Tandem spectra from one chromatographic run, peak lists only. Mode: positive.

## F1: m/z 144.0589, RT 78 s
77.011: 4, 91.028: 21, 92.028: 4, 103.028: 9, 115.030: 78
116.035: 14, 117.036: 34, 118.037: 9, 127.031: 11, 128.027: 12
129.028: 4, 142.044: 15, 144.058: 100

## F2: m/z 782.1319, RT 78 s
144.059: 100, 145.063: 10, 161.087: 18, 162.091: 2, 622.027: 17
623.030: 2

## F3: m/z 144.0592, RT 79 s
89.012: 11, 90.021: 6, 91.027: 26, 103.027: 3, 105.019: 2
115.030: 75, 116.036: 23, 117.036: 35, 117.043: 43, 118.043: 9
121.996: 3, 127.031: 11, 128.029: 14, 129.028: 4, 142.044: 16
144.059: 100

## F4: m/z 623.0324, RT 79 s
289.932: 5, 331.945: 9, 351.950: 5, 353.945: 4, 373.954: 4
393.964: 16, 413.969: 11, 415.966: 12, 455.982: 12, 457.978: 5
475.987: 18, 477.986: 31, 478.984: 4, 540.004: 80, 541.006: 7
558.014: 25, 623.032: 100

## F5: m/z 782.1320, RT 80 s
144.059: 100, 145.063: 11, 161.087: 18, 162.090: 3, 622.030: 20
623.037: 3

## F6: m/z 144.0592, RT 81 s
77.010: 5, 89.009: 6, 90.021: 8, 91.028: 18, 93.032: 3
103.028: 4, 104.033: 3, 115.030: 82, 116.036: 19, 117.034: 53
118.041: 3, 126.022: 4, 127.032: 11, 128.027: 18, 129.031: 5
142.044: 16, 144.058: 100

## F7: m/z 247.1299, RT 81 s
91.027: 1, 115.030: 1, 117.045: 3, 118.041: 44, 119.044: 3
142.043: 5, 143.051: 10, 144.059: 31, 145.063: 3, 146.038: 100
147.042: 7, 160.055: 1, 170.040: 14, 171.044: 2, 188.052: 42
189.056: 4

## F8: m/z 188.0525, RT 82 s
90.019: 2, 91.028: 17, 92.032: 2, 115.029: 27, 116.034: 9
117.034: 14, 118.041: 100, 119.046: 4, 128.037: 4, 142.043: 22
143.051: 66, 144.022: 3, 144.058: 21, 145.044: 3, 145.064: 4
146.038: 31, 147.044: 4, 148.044: 2, 155.039: 7, 160.054: 2
170.040: 17, 188.052: 2

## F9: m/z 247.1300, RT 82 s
115.030: 3, 117.045: 4, 118.041: 45, 119.045: 4, 132.058: 1
142.043: 6, 143.051: 11, 144.059: 31, 145.062: 3, 146.039: 100
147.042: 8, 155.040: 1, 160.055: 2, 170.041: 13, 171.044: 1
188.052: 37, 189.056: 3

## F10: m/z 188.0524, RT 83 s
91.027: 18, 92.029: 2, 115.030: 39, 116.034: 7, 117.034: 13
118.041: 100, 119.043: 7, 127.031: 2, 128.032: 3, 130.041: 1
132.056: 2, 142.043: 19, 143.050: 71, 144.058: 30, 145.063: 2
146.039: 36, 147.041: 4, 155.039: 5, 156.043: 1, 170.040: 10
188.050: 1

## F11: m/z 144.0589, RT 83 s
89.013: 4, 90.020: 4, 91.028: 34, 103.025: 4, 115.030: 78
116.036: 11, 117.035: 50, 118.041: 27, 127.029: 13, 128.033: 4
142.043: 19, 144.059: 100

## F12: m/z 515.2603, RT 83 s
182.039: 37, 183.042: 5, 210.036: 100, 211.039: 14, 269.113: 89
270.116: 16, 271.120: 2

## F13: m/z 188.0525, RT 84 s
89.011: 1, 91.027: 16, 92.030: 1, 103.029: 1, 115.030: 28
116.035: 7, 117.034: 13, 118.041: 100, 119.044: 8, 127.032: 2
128.028: 2, 129.034: 1, 141.035: 2, 142.043: 22, 143.051: 59
144.058: 21, 145.060: 1, 146.038: 33, 147.041: 3, 155.041: 5
170.040: 11, 171.045: 2, 188.054: 2

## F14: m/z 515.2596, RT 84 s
182.039: 42, 183.043: 4, 210.036: 100, 211.040: 13, 269.113: 90
270.116: 16, 515.261: 1

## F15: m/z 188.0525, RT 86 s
90.019: 1, 91.027: 16, 103.028: 1, 115.030: 32, 116.035: 6
117.034: 13, 118.041: 100, 119.044: 8, 127.032: 3, 128.026: 2
132.059: 1, 140.027: 1, 141.035: 1, 142.043: 22, 143.051: 67
144.025: 1, 144.058: 25, 145.043: 2, 145.061: 2, 146.038: 32
147.042: 4, 155.040: 4, 170.040: 12, 171.046: 2, 188.050: 1

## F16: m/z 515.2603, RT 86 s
182.039: 40, 183.042: 5, 200.049: 1, 210.036: 100, 211.039: 14
212.043: 1, 269.112: 89, 270.116: 18, 271.117: 1, 515.258: 1

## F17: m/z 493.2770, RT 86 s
144.059: 4, 146.039: 9, 147.044: 1, 188.052: 100, 189.056: 14
190.058: 2, 210.034: 1, 247.130: 22, 248.131: 6

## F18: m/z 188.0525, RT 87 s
91.028: 21, 103.026: 1, 115.030: 33, 116.035: 8, 117.036: 13
118.041: 100, 119.045: 8, 127.030: 2, 128.029: 3, 140.029: 2
141.036: 1, 142.043: 26, 143.051: 65, 144.058: 29, 145.062: 2
146.038: 32, 147.042: 4, 155.040: 6, 170.041: 10, 171.041: 1
188.054: 1

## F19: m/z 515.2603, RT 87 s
182.039: 40, 183.043: 5, 210.036: 100, 211.039: 12, 269.113: 93
270.117: 14, 271.120: 1

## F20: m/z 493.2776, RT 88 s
144.060: 3, 146.039: 11, 188.052: 100, 189.056: 14, 190.057: 2
247.131: 22, 248.133: 4

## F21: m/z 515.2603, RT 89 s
182.039: 49, 183.042: 6, 200.051: 1, 210.036: 100, 211.040: 13
269.113: 91, 270.116: 15, 271.116: 1

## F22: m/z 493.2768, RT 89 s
144.056: 2, 146.038: 10, 182.044: 2, 188.053: 100, 189.055: 14
210.040: 2, 247.129: 18, 248.130: 5, 269.112: 2

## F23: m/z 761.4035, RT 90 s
182.039: 5, 210.035: 27, 211.040: 4, 269.112: 100, 270.115: 16
515.263: 26, 516.264: 8

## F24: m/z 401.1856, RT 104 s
84.019: 11, 106.041: 13, 121.042: 26, 124.050: 9, 129.042: 14
130.026: 13, 134.074: 9, 135.058: 8, 138.070: 71, 139.051: 8
139.073: 10, 145.042: 10, 147.054: 10, 149.077: 8, 150.070: 20
151.052: 6, 152.085: 7, 162.072: 100, 163.055: 23, 165.072: 7
176.089: 8, 177.072: 45, 180.083: 14, 189.084: 6, 194.099: 40
195.086: 7, 212.113: 7, 217.080: 21, 228.088: 7, 235.092: 11
245.114: 10, 273.109: 14, 274.099: 10, 291.123: 44, 323.150: 9
341.159: 27

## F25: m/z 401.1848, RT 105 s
94.039: 8, 106.038: 7, 117.044: 7, 121.041: 15, 123.056: 6
124.051: 10, 130.026: 14, 135.060: 11, 138.069: 73, 139.074: 9
145.042: 10, 149.076: 7, 150.070: 40, 151.073: 7, 162.071: 100
163.055: 37, 176.088: 12, 177.071: 66, 180.083: 16, 189.081: 8
194.062: 7, 194.102: 28, 195.102: 12, 205.080: 8, 212.112: 6
217.081: 21, 235.093: 9, 245.113: 10, 261.106: 7, 273.111: 12
274.093: 13, 291.121: 29, 305.134: 9, 309.133: 21, 323.154: 14
341.163: 23

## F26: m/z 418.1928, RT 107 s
72.053: 5, 112.088: 4, 137.000: 38, 138.005: 7, 194.064: 100
195.068: 7, 208.081: 9, 265.141: 7, 266.098: 3, 282.168: 17
400.175: 3, 401.166: 3, 418.190: 30

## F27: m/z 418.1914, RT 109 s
137.001: 32, 138.004: 5, 194.063: 100, 195.066: 13, 208.081: 8
209.083: 3, 225.110: 3, 265.143: 7, 282.170: 12, 418.191: 21

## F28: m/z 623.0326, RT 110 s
289.932: 5, 290.918: 4, 331.945: 11, 351.953: 6, 353.947: 5
393.964: 22, 413.970: 12, 415.966: 10, 455.985: 14, 457.978: 7
475.991: 16, 477.985: 32, 540.003: 85, 541.008: 9, 558.014: 27
623.031: 100

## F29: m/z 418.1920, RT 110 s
137.002: 51, 138.004: 6, 194.064: 100, 195.067: 13, 196.065: 2
208.080: 11, 209.083: 2, 211.090: 3, 225.106: 2, 237.103: 1
265.144: 7, 282.169: 16, 283.175: 2, 400.186: 2, 418.189: 18

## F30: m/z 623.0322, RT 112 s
125.968: 4, 269.924: 5, 289.932: 6, 331.944: 9, 351.952: 7
393.963: 17, 413.971: 12, 415.967: 11, 455.982: 16, 457.976: 6
475.988: 16, 477.985: 29, 478.988: 5, 540.004: 76, 541.006: 9
558.015: 26, 559.017: 4, 623.032: 100

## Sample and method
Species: Pisolithus arhizus
Acquired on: impact HD
Sample: extract: methanol; material: mushroom fruiting body tissue; setting: wild collected, mushroom festival, rural
Title: Mount Pisgah Mushrooms 2019 Samples
